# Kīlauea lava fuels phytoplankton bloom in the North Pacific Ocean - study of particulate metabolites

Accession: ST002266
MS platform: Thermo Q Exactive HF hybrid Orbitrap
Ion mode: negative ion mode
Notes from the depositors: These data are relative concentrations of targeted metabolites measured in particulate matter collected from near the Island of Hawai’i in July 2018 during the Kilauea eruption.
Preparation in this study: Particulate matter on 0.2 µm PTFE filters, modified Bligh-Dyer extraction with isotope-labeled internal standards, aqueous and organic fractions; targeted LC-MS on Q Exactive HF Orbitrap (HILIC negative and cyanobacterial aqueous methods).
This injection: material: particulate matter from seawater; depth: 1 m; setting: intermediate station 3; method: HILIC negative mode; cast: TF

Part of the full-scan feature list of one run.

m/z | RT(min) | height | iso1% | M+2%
159.0404 | 10.64 | 2.0e4 | - | -
120.0557 | 10.64 | 2.0e4 | - | -
185.0450 | 10.64 | 2.0e4 | - | -
222.9697 | 10.64 | 1.4e4 | - | -
118.9915 | 10.64 | 1.3e4 | - | -
124.9905 | 10.64 | 1.2e4 | - | -
396.8661 | 10.64 | 1.2e4 | - | -
112.9846 | 10.66 | 1.6e5 | - | -
68.9946 | 10.66 | 5.5e4 | - | -
164.0381 | 10.66 | 4.1e4 | - | -
216.0292 | 10.66 | 2.9e4 | - | -
208.8193 | 10.66 | 1.3e4 | - | -
407.0008 | 10.68 | 5.8e4 | - | -
211.0012 | 10.68 | 2.6e4 | - | -
145.0610 | 10.68 | 1.8e4 | - | -
160.0274 | 10.69 | 7.3e4 | - | -
225.0170 | 10.69 | 4.8e4 | - | -
169.0083 | 10.69 | 2.5e4 | - | -
319.2414 | 10.69 | 2.1e4 | - | -
311.1692 | 10.69 | 1.4e4 | - | -
123.9011 | 10.72 | 2.3e5 | - | -
260.9184 | 10.72 | 2.7e4 | - | -
277.9318 | 10.72 | 2.3e4 | - | -
337.8992 | 10.72 | 1.8e4 | - | -
128.5156 | 10.72 | 1.1e4 | - | -
203.0922 | 10.74 | 3.5e4 | - | -
61.0009 | 10.74 | 3.3e4 | - | -
309.1099 | 10.74 | 3.1e4 | - | -
60.9834 | 10.74 | 2.9e4 | - | -
173.0813 | 10.74 | 2.6e4 | - | -
424.9670 | 10.74 | 2.2e4 | - | -
152.9951 | 10.74 | 1.8e4 | - | -
162.9817 | 10.74 | 1.3e4 | - | -
266.9054 | 10.74 | 8.7e3 | - | -
265.1197 | 10.75 | 1.6e5 | 15 | -
281.0881 | 10.75 | 7.4e4 | - | -
211.0822 | 10.75 | 2.4e4 | - | -
245.1142 | 10.75 | 1.9e4 | - | -
283.1304 | 10.77 | 3.0e5 | 13 | -
99.9247 | 10.77 | 1.3e5 | - | -
197.9577 | 10.77 | 4.8e4 | - | -
221.1295 | 10.77 | 3.4e4 | - | -
97.0032 | 10.77 | 1.8e4 | - | -
166.4666 | 10.77 | 1.8e4 | - | -
60.8696 | 10.77 | 1.5e4 | - | -
89.9685 | 10.79 | 3.2e5 | - | -
168.0176 | 10.79 | 2.3e5 | - | -
198.9540 | 10.79 | 2.3e5 | - | -
124.0142 | 10.79 | 1.5e5 | - | -
657.3357 | 10.79 | 3.3e4 | - | -
96.0192 | 10.79 | 2.6e4 | - | -
733.9979 | 10.79 | 2.1e4 | - | -
237.1177 | 10.79 | 2.1e4 | - | -
600.4900 | 10.79 | 1.3e4 | - | -
224.0387 | 10.79 | 1.3e4 | - | -
755.5061 | 10.79 | 1.3e4 | - | -
267.1111 | 10.80 | 5.7e4 | - | -
166.0125 | 10.80 | 4.2e4 | - | -
176.0423 | 10.80 | 3.7e4 | - | -
182.0316 | 10.80 | 3.4e4 | - | -
810.1278 | 10.80 | 2.3e4 | - | -
822.3369 | 10.80 | 2.0e4 | - | -
676.0014 | 10.80 | 1.9e4 | - | -
69.0082 | 10.80 | 1.9e4 | - | -
835.6789 | 10.80 | 1.8e4 | - | -
202.9974 | 10.80 | 1.5e4 | - | -
286.1068 | 10.82 | 2.1e5 | - | -
836.0103 | 10.82 | 1.5e5 | - | -
288.1038 | 10.82 | 7.3e4 | 16 | -
71.0126 | 10.82 | 7.2e4 | - | -
174.0453 | 10.82 | 6.1e4 | - | -
622.9985 | 10.82 | 4.3e4 | - | -
786.0023 | 10.82 | 3.4e4 | - | -
625.9931 | 10.82 | 3.3e4 | - | -
624.9961 | 10.82 | 3.3e4 | - | -
549.9981 | 10.82 | 2.6e4 | - | -
729.0070 | 10.82 | 1.8e4 | - | -
339.0644 | 10.82 | 1.2e4 | - | -
236.1140 | 10.83 | 2.8e5 | - | -
115.0026 | 10.83 | 1.8e5 | - | -
839.3390 | 10.83 | 8.8e4 | - | -
783.0065 | 10.83 | 7.7e4 | 69 | -
787.0016 | 10.83 | 6.1e4 | - | -
552.6606 | 10.83 | 5.7e4 | - | -
783.6722 | 10.83 | 5.6e4 | 95 | -
800.6757 | 10.83 | 5.2e4 | - | -
621.9998 | 10.83 | 4.6e4 | - | -
597.4954 | 10.83 | 4.2e4 | - | -
834.0135 | 10.83 | 4.1e4 | - | -
588.6613 | 10.83 | 3.9e4 | - | -
818.3432 | 10.83 | 3.7e4 | - | -
435.4899 | 10.83 | 3.5e4 | - | -
603.6675 | 10.83 | 2.2e4 | - | -
227.7897 | 10.83 | 2.1e4 | - | -
300.9843 | 10.83 | 2.0e4 | - | -
799.3436 | 10.83 | 2.0e4 | - | -
764.0089 | 10.83 | 1.7e4 | - | -
839.5040 | 10.83 | 1.5e4 | - | -
330.4818 | 10.85 | 1.7e5 | - | -
695.3342 | 10.85 | 1.4e5 | 25 | -
